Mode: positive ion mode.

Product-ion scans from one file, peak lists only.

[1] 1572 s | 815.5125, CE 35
strong (>30%): 815.481
weak (<5%): 814.702

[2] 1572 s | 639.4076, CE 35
strong (>30%): 553.206 553.229 513.176
medium (5-30%): 375.149

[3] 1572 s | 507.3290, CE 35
strong (>30%): 421.235 381.170 243.126 421.199
medium (5-30%): 243.110 171.066 287.155 155.070 259.122 382.205 422.240 435.252 199.098 287.134 382.174 422.203 259.105 215.094

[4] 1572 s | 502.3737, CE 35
strong (>30%): 485.264
medium (5-30%): 486.224 486.249 359.105

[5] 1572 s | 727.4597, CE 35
strong (>30%): 641.358

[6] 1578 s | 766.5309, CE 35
strong (>30%): 749.543
medium (5-30%): 750.546 291.240 750.460 291.219 623.393 335.268 749.609 705.513
weak (<5%): 623.327

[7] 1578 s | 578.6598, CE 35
strong (>30%): 561.336 443.328 561.280 443.288 511.320

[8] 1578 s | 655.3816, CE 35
strong (>30%): 345.156 569.296 570.300 311.302 637.413 184.210
medium (5-30%): 529.395 569.240 355.080 345.130 529.344 499.193 568.971 499.375 431.425 371.111 288.342 399.212

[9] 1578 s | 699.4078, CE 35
strong (>30%): 331.198 613.326 331.173 573.421
medium (5-30%): 613.264 435.215 614.328 615.223 573.377 555.621 527.786 435.180 481.001 553.739 443.223 410.322 513.216 211.991

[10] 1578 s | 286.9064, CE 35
strong (>30%): 263.890 286.906
medium (5-30%): 270.074 240.832 262.895 264.891 245.880 227.126 281.901 242.847
weak (<5%): 243.120

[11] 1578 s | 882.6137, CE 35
strong (>30%): 837.557 622.488 882.618 815.513 291.232 599.503 283.019 623.501 621.485
medium (5-30%): 838.562 600.506 335.258 601.523 583.472 625.520 286.990 711.421 601.480

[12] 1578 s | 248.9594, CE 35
strong (>30%): 225.043 136.048
medium (5-30%): 207.958 226.043 130.050 227.022 230.139 193.122 169.023 226.001 227.040 233.141 119.085 225.969 205.925 209.011 220.097 208.006

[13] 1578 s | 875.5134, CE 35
strong (>30%): 875.505
medium (5-30%): 311.295
weak (<5%): 815.592 749.504 816.596 312.298 283.263 807.635 789.401 774.432 857.619 815.513 858.623 705.479 417.373 576.506

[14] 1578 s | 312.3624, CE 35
strong (>30%): 312.338

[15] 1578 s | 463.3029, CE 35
strong (>30%): 377.207 199.098 377.175 215.094
medium (5-30%): 199.087 338.176 243.126 215.081 338.150 378.212 391.223 171.141 243.111 419.241 171.066 155.070 378.181 419.204

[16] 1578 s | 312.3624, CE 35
strong (>30%): 312.320
medium (5-30%): 312.324

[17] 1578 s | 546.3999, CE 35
strong (>30%): 529.273 530.234

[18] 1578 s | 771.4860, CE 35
strong (>30%): 685.417 599.479

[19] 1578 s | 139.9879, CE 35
strong (>30%): 139.984
weak (<5%): 98.959 130.991 74.098 75.944 122.062 134.986 131.977 98.098 117.972

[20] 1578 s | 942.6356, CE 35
strong (>30%): 942.647
medium (5-30%): 925.609 926.611
weak (<5%): 291.232 855.545 856.547 551.305 335.258 799.463 683.448 595.326 463.249 659.522 701.460 397.241 441.267 567.295 485.292

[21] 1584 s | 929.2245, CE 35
strong (>30%): 672.489 646.472 673.504 671.485 286.991 604.602 647.487 351.214
medium (5-30%): 586.591 911.728 645.469 352.218 860.538 828.640 910.720 264.269 883.588 353.231

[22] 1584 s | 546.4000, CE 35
strong (>30%): 529.245
medium (5-30%): 530.237 403.177

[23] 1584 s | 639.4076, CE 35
strong (>30%): 553.232
medium (5-30%): 513.205 513.216 375.125 375.224

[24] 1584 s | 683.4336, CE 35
strong (>30%): 597.277
medium (5-30%): 419.187 429.032

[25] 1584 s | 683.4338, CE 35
strong (>30%): 597.286
medium (5-30%): 557.203 429.073

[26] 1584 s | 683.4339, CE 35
strong (>30%): 429.003 597.246 340.938 597.323

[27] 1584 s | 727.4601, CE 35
strong (>30%): 641.285 641.322

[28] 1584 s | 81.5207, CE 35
strong (>30%): 56.965 79.018
medium (5-30%): 54.034 70.013

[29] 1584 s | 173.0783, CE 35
strong (>30%): 131.930 132.081
medium (5-30%): 132.930 151.024 149.940 145.101 131.085 155.081 100.112 130.933 114.055 128.143 130.039 108.042 155.070 169.034 159.104 113.096

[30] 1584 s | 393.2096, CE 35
strong (>30%): 393.209
medium (5-30%): 372.216 281.172 324.787 349.183 377.326
weak (<5%): 257.980 348.784 337.023 370.795 384.235 324.894 195.122 325.968 346.788 369.854 261.132 352.194

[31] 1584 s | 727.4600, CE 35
strong (>30%): 641.381 641.313
medium (5-30%): 463.270 601.347 463.227 601.284 375.212 655.398 479.265 287.155 507.298 655.328 271.159 375.181 331.183 479.221 507.251
weak (<5%): 435.236

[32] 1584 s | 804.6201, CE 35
strong (>30%): 661.452 787.592
medium (5-30%): 591.358 662.455 417.372 535.311 788.596 291.232 617.426
weak (<5%): 573.399 335.258

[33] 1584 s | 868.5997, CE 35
strong (>30%): 851.573 611.464
medium (5-30%): 852.576 305.247 613.477 612.468 711.417 349.274 585.449 463.252 639.496 319.224 727.463 728.466
weak (<5%): 309.191 807.547

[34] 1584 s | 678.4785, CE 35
strong (>30%): 662.487 291.240 535.334 335.268 291.219 535.282
medium (5-30%): 617.454 573.425 335.243 617.390 573.367 247.212 309.200 662.416 353.228 317.257 235.138 292.243

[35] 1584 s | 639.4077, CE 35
strong (>30%): 553.256 553.214 553.265 513.263

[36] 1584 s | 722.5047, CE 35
strong (>30%): 706.516 291.240 706.438 579.363 335.268 291.219
medium (5-30%): 579.304 661.484 335.243 661.412 617.454 397.256 397.288 247.212 617.390 309.200 317.257 299.194

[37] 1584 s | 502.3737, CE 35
strong (>30%): 359.218
medium (5-30%): 299.070 360.222 291.240 359.190 360.193 415.052 299.048 291.219 415.016 335.269
weak (<5%): 281.059 291.973

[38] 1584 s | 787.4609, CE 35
strong (>30%): 787.450
medium (5-30%): 661.452 311.294
weak (<5%): 686.380 617.426 283.263 701.351 727.460 769.472 312.298 769.568 743.566 687.383 770.570 662.455 728.462 508.282 417.373

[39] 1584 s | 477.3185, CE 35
strong (>30%): 419.255 337.162
medium (5-30%): 477.320 377.194 199.094 419.227
weak (<5%): 433.256 215.089 283.263 338.165

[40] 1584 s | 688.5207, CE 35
strong (>30%): 503.306
medium (5-30%): 319.225 504.309 431.087 671.490 459.280 433.084
weak (<5%): 432.087 530.377

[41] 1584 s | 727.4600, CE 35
strong (>30%): 641.280 463.163

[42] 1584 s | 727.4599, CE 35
strong (>30%): 641.304

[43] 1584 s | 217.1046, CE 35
strong (>30%): 193.906 176.953 80.948 176.001
medium (5-30%): 193.999 194.010 174.128 172.956 176.900 135.926
weak (<5%): 90.977

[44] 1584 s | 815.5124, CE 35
strong (>30%): 797.621

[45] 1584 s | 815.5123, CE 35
strong (>30%): 815.495
weak (<5%): 814.627

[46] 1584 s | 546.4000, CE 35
strong (>30%): 529.289
medium (5-30%): 530.239 403.166

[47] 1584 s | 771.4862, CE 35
strong (>30%): 771.462

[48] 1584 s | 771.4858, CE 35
strong (>30%): 771.438

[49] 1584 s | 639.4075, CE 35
strong (>30%): 553.200 553.231 375.166
medium (5-30%): 554.236

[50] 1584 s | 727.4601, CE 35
strong (>30%): 727.414

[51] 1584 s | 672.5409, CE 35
strong (>30%): 529.373 655.514
medium (5-30%): 403.233 530.376 459.280 656.517

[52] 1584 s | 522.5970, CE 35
strong (>30%): 522.540

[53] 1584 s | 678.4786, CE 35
strong (>30%): 661.483 661.412
medium (5-30%): 662.487 291.240 535.334 661.538 335.269 291.219
weak (<5%): 535.282 617.454

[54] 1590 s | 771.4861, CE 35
strong (>30%): 771.452

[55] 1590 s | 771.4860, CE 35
strong (>30%): 515.321 685.320 685.347

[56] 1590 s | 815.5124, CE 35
strong (>30%): 815.503
weak (<5%): 729.417

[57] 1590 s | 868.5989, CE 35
strong (>30%): 684.522 851.573 727.460 781.508 463.252
medium (5-30%): 810.595 611.464 305.248 685.526 375.199 479.246 767.491 808.589 507.278 747.536 631.375

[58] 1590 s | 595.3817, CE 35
strong (>30%): 509.293 509.245 469.259 469.216
medium (5-30%): 331.183 449.304 243.126 331.158 449.264 375.212 523.309 510.298 347.178 287.154 271.159 199.098 243.110 463.321

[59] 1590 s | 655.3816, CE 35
strong (>30%): 569.297 529.395 569.241 529.345
medium (5-30%): 311.303 391.185
weak (<5%): 570.301

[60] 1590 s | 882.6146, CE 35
strong (>30%): 837.558 622.489 882.614 815.514 291.232 623.503 838.559 283.019 599.505
medium (5-30%): 621.486 600.507 335.258 627.458 583.470 601.519 625.516 711.417 286.990

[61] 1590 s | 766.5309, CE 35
strong (>30%): 749.457
medium (5-30%): 750.546 291.240 750.460 291.219 623.393 335.268 705.513 623.327 335.243 705.434
weak (<5%): 247.212 661.483

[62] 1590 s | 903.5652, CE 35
strong (>30%): 903.565
medium (5-30%): 817.455
weak (<5%): 639.356 551.304 655.351 623.502 831.472 621.485 777.423 463.252 683.381 611.324 567.298

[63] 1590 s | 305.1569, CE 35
strong (>30%): 305.157 283.030 255.984 281.905 261.131 287.127 259.955 277.966 261.221
medium (5-30%): 279.000 182.117 233.989 236.907 237.973 249.971 209.978 164.920 227.989

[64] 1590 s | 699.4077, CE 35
strong (>30%): 613.327 331.198 613.263 573.424 331.173
medium (5-30%): 311.303 573.368 435.214

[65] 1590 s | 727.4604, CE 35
strong (>30%): 643.357 573.400 587.416 713.556
medium (5-30%): 642.354 644.359 447.259 603.326 465.257 464.255 503.306 657.373 602.323 376.203 574.403 509.284 588.419 377.205

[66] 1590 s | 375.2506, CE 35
strong (>30%): 249.116 306.904 306.881 249.100
medium (5-30%): 307.965 307.943 226.956 296.134 325.976 250.119

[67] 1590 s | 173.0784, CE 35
strong (>30%): 131.930
medium (5-30%): 132.081 149.940 154.123 132.930 151.024 145.101 114.055 131.085 155.081 100.112 169.035 128.143 154.086 130.933 159.104 130.039
weak (<5%): 145.065

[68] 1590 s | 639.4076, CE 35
strong (>30%): 553.252 553.213 553.278

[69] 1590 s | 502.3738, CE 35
strong (>30%): 485.277
medium (5-30%): 486.250

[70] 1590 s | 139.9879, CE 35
strong (>30%): 98.885

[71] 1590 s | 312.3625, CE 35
strong (>30%): 312.362
weak (<5%): 190.084

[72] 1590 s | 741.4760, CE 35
strong (>30%): 741.477
medium (5-30%): 641.351
weak (<5%): 621.397 463.251 601.319 683.435 375.199 479.246 283.263 287.147 507.278 653.387 311.295 655.329 331.172 435.220 271.152 725.540

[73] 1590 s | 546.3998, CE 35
strong (>30%): 529.294
medium (5-30%): 530.247

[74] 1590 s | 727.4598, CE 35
strong (>30%): 727.404
